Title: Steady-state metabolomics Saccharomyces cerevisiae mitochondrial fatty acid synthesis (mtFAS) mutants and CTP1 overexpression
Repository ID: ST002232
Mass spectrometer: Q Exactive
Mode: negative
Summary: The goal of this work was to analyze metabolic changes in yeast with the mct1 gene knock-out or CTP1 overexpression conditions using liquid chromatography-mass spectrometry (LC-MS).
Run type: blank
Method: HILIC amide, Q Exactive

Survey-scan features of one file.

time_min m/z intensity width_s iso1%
8.62 135.895 3.5e6 1 -
8.66 109.041 4.2e6 2 -
8.66 83.025 2.7e6 2 -
8.70 135.895 2.4e6 3 -
8.70 194.906 4.0e6 3 -
8.73 83.025 2.1e6 1 -
8.74 130.041 5.5e6 1 7
8.74 132.057 5.0e6 1 7
8.74 120.057 4.1e6 1 7
8.74 91.030 3.6e6 2 -
8.74 171.068 3.3e6 1 9
8.74 157.052 3.1e6 1 7
8.74 131.037 2.9e6 1 -
8.74 134.036 2.5e6 2 -
8.74 145.052 2.5e6 1 10
8.74 105.046 2.4e6 1 -
8.74 148.052 2.4e6 2 -
8.74 118.041 2.2e6 1 8
8.74 159.068 2.2e6 1 10
8.74 144.057 2.1e6 1 7
8.75 134.895 8.4e6 1 -
8.76 109.041 4.0e6 2 -
8.76 91.030 3.3e6 1 -
8.76 132.057 3.0e6 2 -
8.80 109.041 9.3e6 1 5
8.80 132.057 8.1e6 1 7
8.80 91.030 8.1e6 1 5
8.80 130.041 6.6e6 1 -
8.80 83.025 6.5e6 2 3
8.80 120.057 5.6e6 1 7
8.80 145.052 4.8e6 1 8
8.80 148.052 4.3e6 1 9
8.80 107.037 4.1e6 1 -
8.80 131.037 4.0e6 1 -
8.80 105.046 3.9e6 1 6
8.80 171.068 3.8e6 1 -
8.80 134.036 3.8e6 2 7
8.80 124.052 3.8e6 1 -
8.80 118.041 3.7e6 1 6
8.80 157.052 3.6e6 1 -
8.80 159.068 3.0e6 1 -
8.80 136.052 2.9e6 1 -
8.80 133.052 2.7e6 1 -
8.80 121.052 2.6e6 1 -
8.80 150.067 2.6e6 1 8
8.80 107.025 2.5e6 1 -
8.80 163.063 2.5e6 1 -
8.80 144.057 2.5e6 1 -
8.80 123.057 2.4e6 1 -
8.80 147.068 2.3e6 1 -
8.80 121.041 2.3e6 1 -
8.80 82.030 2.2e6 1 -
8.80 122.036 3.1e6 2 6
8.80 92.026 2.9e6 2 -
8.81 90.010 3.8e6 3 -
8.81 93.010 3.5e6 4 -
8.81 116.026 2.4e6 2 -
8.81 120.021 2.1e6 1 -
8.82 194.906 6.8e6 1 -
8.82 135.895 4.0e6 1 -
8.84 130.041 5.4e6 1 7
8.84 132.057 5.3e6 1 8
8.84 109.041 5.0e6 2 -
8.84 91.030 4.8e6 1 6
8.84 120.057 4.3e6 1 -
8.84 171.068 3.1e6 1 9
8.84 134.036 3.1e6 2 -
8.84 131.037 3.0e6 1 8
8.84 145.052 3.0e6 1 -
8.84 83.025 2.9e6 1 -
8.84 157.052 2.8e6 1 -
8.84 118.041 2.7e6 1 -
8.84 148.052 2.7e6 2 -
8.84 105.046 2.5e6 1 -
8.84 159.068 2.3e6 1 10
8.84 107.037 2.2e6 2 5
8.84 194.906 6.0e6 1 -
8.84 135.895 3.0e6 1 -
8.86 109.041 3.1e6 1 -
8.89 91.030 2.4e6 2 -
8.89 83.025 2.2e6 2 4
8.90 194.906 6.0e6 1 -
8.90 135.895 4.2e6 1 5
8.91 132.057 3.7e6 1 -
8.91 130.041 3.7e6 1 7
8.91 120.057 2.9e6 2 -
8.91 171.068 2.3e6 2 -
8.91 131.037 2.2e6 2 -
8.94 109.041 4.5e6 2 -
8.94 83.025 3.0e6 1 -
8.95 130.041 4.3e6 1 -
8.95 132.057 3.6e6 2 8
8.95 120.057 3.0e6 2 -
8.95 171.068 2.9e6 1 -
8.99 109.041 6.5e6 3 -
8.99 91.030 5.2e6 3 7
8.99 130.041 4.8e6 1 -
8.99 83.025 4.7e6 1 -
8.99 120.057 3.4e6 2 -
8.99 145.052 3.1e6 3 -
8.99 131.037 2.8e6 3 -
8.99 93.010 2.6e6 3 -
8.99 118.041 2.5e6 3 -
8.99 92.026 2.4e6 3 -
8.99 157.052 2.4e6 3 -
8.99 105.046 2.4e6 3 7
9.01 83.025 3.8e6 2 -
9.02 194.906 4.0e6 2 -
9.04 83.025 3.0e6 1 -
9.06 90.010 3.7e6 1 4
9.06 135.895 3.1e6 1 18
9.06 109.041 9.0e6 1 5
9.06 91.030 7.2e6 1 5
9.06 132.057 6.4e6 2 8
9.06 130.041 6.0e6 2 -
9.06 83.025 5.9e6 1 4
9.06 120.057 4.0e6 2 7
9.06 134.036 3.7e6 2 6
9.06 145.052 3.7e6 2 9
9.06 118.041 3.5e6 1 5
9.06 122.036 3.5e6 1 -
9.06 148.052 3.4e6 2 10
9.06 171.068 3.2e6 2 8
9.06 131.037 3.2e6 2 6
9.06 107.037 3.2e6 2 -
9.06 105.046 3.2e6 2 6
9.06 124.052 3.1e6 1 -
9.06 157.052 2.9e6 2 9
9.06 92.026 2.8e6 1 -
9.06 116.026 2.6e6 2 -
9.06 136.052 2.6e6 2 6
9.06 107.025 2.4e6 1 5
9.06 159.068 2.2e6 2 -
9.06 144.057 2.1e6 2 9
9.07 194.906 4.3e6 1 -
9.08 83.025 3.0e6 1 -
9.09 83.025 3.2e6 2 -
9.11 106.041 9.9e6 2 -
9.11 135.895 3.0e6 2 3
9.11 109.041 2.7e6 1 -
9.12 194.906 4.6e6 2 -
9.17 109.041 4.4e6 1 -
9.17 83.025 3.0e6 1 -
9.18 91.030 3.6e6 2 6
9.18 130.041 3.4e6 3 9
9.18 120.057 2.6e6 3 7
9.18 157.052 2.1e6 3 -
9.24 109.041 4.3e6 4 6
9.25 194.906 3.5e6 2 -
9.25 83.025 3.5e6 3 5
9.25 135.895 3.0e6 2 5
9.30 136.892 6.9e6 1 -
9.30 194.906 5.1e6 1 -
9.30 135.895 2.6e6 1 -
9.32 91.030 8.6e6 1 -
9.32 83.025 6.2e6 1 4
9.32 145.052 5.2e6 1 10
9.32 148.052 5.0e6 1 -
9.32 118.041 4.8e6 1 8
9.32 105.046 4.6e6 1 -
9.32 107.037 4.6e6 1 -
9.32 124.052 4.0e6 1 6
9.32 159.068 3.7e6 1 8
9.32 136.052 3.5e6 1 7
9.32 122.036 3.4e6 1 -
9.32 92.026 3.1e6 1 -
9.32 133.052 3.0e6 1 -
9.32 150.067 2.9e6 1 9
9.32 107.025 2.6e6 1 -
9.32 121.041 2.5e6 1 -
9.32 82.030 2.5e6 1 -
9.32 123.057 2.5e6 1 -
9.32 162.067 2.3e6 1 -
9.35 109.041 8.0e6 1 -
9.35 132.057 6.8e6 1 7
9.35 130.041 6.6e6 1 8
9.35 91.030 6.1e6 1 -
9.35 83.025 5.3e6 1 -
9.35 120.057 5.0e6 1 6
9.35 131.036 3.9e6 1 -
9.35 171.068 3.8e6 1 -
9.35 145.052 3.7e6 1 7
9.35 134.036 3.6e6 1 8
9.35 157.052 3.4e6 1 9
9.35 148.052 3.3e6 1 -
9.35 105.046 3.3e6 1 8
9.35 90.010 3.3e6 1 -
9.35 107.037 3.2e6 1 -
9.35 93.010 3.1e6 3 -
9.35 118.041 3.1e6 1 -
9.35 122.036 2.9e6 1 5
9.35 159.068 2.8e6 1 -
9.35 124.052 2.8e6 1 -
9.35 144.057 2.5e6 1 9
9.35 92.026 2.4e6 1 -
9.35 136.052 2.4e6 1 -
9.35 116.026 2.4e6 1 6
9.35 150.067 2.2e6 1 -
9.35 107.025 2.1e6 1 -
9.38 109.041 5.9e6 1 5
9.38 91.030 4.5e6 1 -
9.38 132.057 4.2e6 1 7
9.38 83.025 3.8e6 1 -
9.38 148.052 2.6e6 1 -
9.38 122.036 2.6e6 1 -
9.38 107.037 2.5e6 1 -
9.38 145.052 2.4e6 1 -
9.38 105.046 2.2e6 1 -
9.38 124.052 2.2e6 1 -
9.39 135.895 3.1e6 3 6
9.41 130.041 3.4e6 1 -
9.41 90.010 3.2e6 2 4
9.41 120.057 2.6e6 1 -
9.41 134.036 2.3e6 2 7
9.42 109.041 4.7e6 2 -
9.42 91.030 4.1e6 2 5
9.42 83.025 3.5e6 2 4
9.42 131.037 2.2e6 1 6
9.42 136.892 6.9e6 2 -
9.42 194.906 4.3e6 2 -
9.42 135.895 2.6e6 3 16
9.44 109.041 3.5e6 1 -
9.44 91.030 2.5e6 1 -
9.47 91.030 6.1e6 1 -
9.47 83.025 4.0e6 1 -
9.47 136.892 6.1e6 2 -
9.49 109.041 9.2e6 1 6
9.49 132.057 7.3e6 1 8
9.49 91.030 7.3e6 1 5
9.49 130.041 6.2e6 1 8
9.49 83.025 6.0e6 1 3
9.49 120.057 4.9e6 1 6
9.49 145.052 4.3e6 1 8
9.49 134.036 4.2e6 1 6
9.49 148.052 4.0e6 1 10
9.49 171.068 3.9e6 1 10
9.49 118.041 3.8e6 1 7
9.49 107.037 3.8e6 2 5
9.49 131.036 3.7e6 1 7
9.49 124.052 3.6e6 1 4
9.49 122.036 3.5e6 1 5
9.49 157.052 3.5e6 1 7
9.49 105.046 3.4e6 1 7
9.49 90.010 3.3e6 2 4
9.49 136.052 3.0e6 1 -
9.49 92.026 3.0e6 1 5
9.49 159.068 3.0e6 1 8
9.49 93.010 2.9e6 4 -
9.49 107.025 2.7e6 1 5
9.49 133.052 2.6e6 1 7
9.49 163.063 2.5e6 1 10
9.49 144.057 2.5e6 1 8
9.49 150.067 2.5e6 1 6
9.49 116.026 2.4e6 1 -
9.49 95.025 2.2e6 1 -
9.49 123.057 2.1e6 1 -
9.49 121.052 2.1e6 1 -
9.49 121.041 2.1e6 1 -
9.52 136.892 7.8e6 3 -
9.52 135.895 2.9e6 3 13
9.54 83.025 2.5e6 1 -
9.55 83.025 3.3e6 1 -
9.56 109.041 5.0e6 1 -
9.56 132.057 3.5e6 1 -
9.56 91.030 3.5e6 1 -
9.56 130.041 3.0e6 1 -
9.56 120.057 2.5e6 1 -
9.56 134.036 2.5e6 1 -
9.56 148.052 2.1e6 1 -
9.57 194.906 4.7e6 1 -
9.58 109.041 4.5e6 1 -
9.59 194.906 3.5e6 2 -
9.62 109.041 6.9e6 2 5
9.62 83.025 5.8e6 2 -
9.62 91.030 5.4e6 2 6
9.62 130.041 5.3e6 2 8
9.62 132.057 5.2e6 2 8
9.62 171.068 3.2e6 2 9
9.62 145.052 3.0e6 2 8
9.62 148.052 2.9e6 2 7
9.62 107.037 2.9e6 2 5
9.62 122.036 2.9e6 2 7
9.62 105.046 2.7e6 2 7
9.62 118.041 2.6e6 2 -
9.62 124.052 2.6e6 2 5
9.62 92.026 2.5e6 2 -
9.62 136.052 2.2e6 2 6
9.63 120.057 4.4e6 2 6
9.63 90.010 3.3e6 2 -
9.63 134.036 3.2e6 2 7
9.63 131.037 3.1e6 2 7
9.63 157.052 3.1e6 2 -
9.63 159.068 2.3e6 2 8
9.64 93.010 3.2e6 5 -
9.66 83.025 2.5e6 2 -
9.69 130.041 2.7e6 1 -
9.71 116.929 6.5e6 2 -
9.73 130.041 5.6e6 2 -
9.73 120.057 4.1e6 2 6
9.73 131.037 3.2e6 2 -
9.73 171.068 3.0e6 2 -
9.73 90.010 2.9e6 2 5
9.73 157.052 2.8e6 2 8
9.73 83.025 2.4e6 1 -
9.74 109.041 8.2e6 2 5
9.74 91.030 6.5e6 2 6
9.74 132.057 5.8e6 2 8
9.74 83.025 5.8e6 1 -
9.74 145.052 3.2e6 2 9
9.74 134.036 3.1e6 2 8
9.74 124.052 3.1e6 2 -
9.74 107.037 3.0e6 2 5
9.74 105.046 3.0e6 2 5
9.74 148.052 2.9e6 2 -
9.74 122.036 2.9e6 2 -
9.74 118.041 2.9e6 2 -
9.74 93.010 2.8e6 6 -
9.74 92.026 2.5e6 2 -
9.74 116.026 2.5e6 2 -
9.74 136.052 2.4e6 2 -
9.75 135.895 3.9e6 1 -
9.77 109.041 2.9e6 1 -
9.80 106.041 9.6e6 1 6
9.84 109.041 3.0e6 1 -
9.84 83.025 2.1e6 2 -
9.85 194.906 5.2e6 4 -
9.89 130.041 4.5e6 1 7
9.89 132.057 4.4e6 1 7
9.89 91.030 3.5e6 4 -
9.89 120.057 3.5e6 1 6
9.89 171.068 2.6e6 2 10
9.89 131.037 2.6e6 1 8
9.89 157.052 2.5e6 1 8
9.89 145.052 2.3e6 3 8
9.89 118.041 2.2e6 1 5
9.91 109.041 5.4e6 2 -
9.91 83.025 3.9e6 1 5
9.91 107.037 2.4e6 2 4
9.91 122.036 2.3e6 2 5
9.92 194.906 3.3e6 3 -
10.00 132.057 4.4e6 2 -
10.00 91.030 4.4e6 2 5
10.00 130.041 3.7e6 2 -
10.00 120.057 2.8e6 2 -
10.00 171.068 2.4e6 2 -
10.00 131.037 2.4e6 2 6
10.00 145.052 2.2e6 2 -
10.00 157.052 2.2e6 2 -
10.00 105.046 2.2e6 2 -
10.01 109.041 5.5e6 2 -
10.01 134.036 2.6e6 2 -
10.01 148.052 2.4e6 2 -
10.03 109.041 7.9e6 2 5
10.03 132.057 6.3e6 1 7
10.03 107.037 3.4e6 2 -
10.03 145.052 3.3e6 1 7
10.03 148.052 3.3e6 2 -
10.03 171.068 3.1e6 2 -
10.03 124.052 3.0e6 2 6
10.03 159.068 2.4e6 2 -
10.03 136.052 2.2e6 2 -
10.03 116.929 8.2e6 1 -
10.03 91.030 5.7e6 1 5
10.03 130.041 5.0e6 1 8
10.03 83.025 4.5e6 2 3
10.03 120.057 4.1e6 1 6
10.03 134.036 3.1e6 2 7
10.03 131.037 2.9e6 2 -
10.03 105.046 2.8e6 2 5
10.03 157.052 2.8e6 2 8
10.03 118.041 2.7e6 1 -
10.03 122.036 2.7e6 2 -
10.03 92.026 2.3e6 2 -
10.04 90.010 4.1e6 1 4
10.04 194.906 3.7e6 3 -
10.04 93.010 3.0e6 4 6
10.08 132.057 3.8e6 3 -
10.08 109.041 4.3e6 3 -
10.08 148.052 2.3e6 3 -
10.09 135.895 3.3e6 2 4
10.09 83.025 2.7e6 3 -
10.09 107.037 2.1e6 3 -
10.13 194.906 3.1e6 2 -
10.14 130.041 5.5e6 1 7
10.14 132.057 5.1e6 1 6
10.14 120.057 4.1e6 1 6
10.14 171.068 3.4e6 1 11
10.14 131.037 3.1e6 1 6
10.14 157.052 2.8e6 1 7
10.14 145.052 2.4e6 1 9
10.14 148.052 2.3e6 1 -
10.14 159.068 2.2e6 1 -
10.14 105.046 2.1e6 1 -
10.14 144.057 2.1e6 1 8
10.14 91.030 3.8e6 1 -
10.14 109.041 3.7e6 1 -
10.17 136.892 6.0e6 1 -
10.17 194.906 3.4e6 1 -
10.17 135.895 2.3e6 1 -
10.17 109.041 6.4e6 2 6
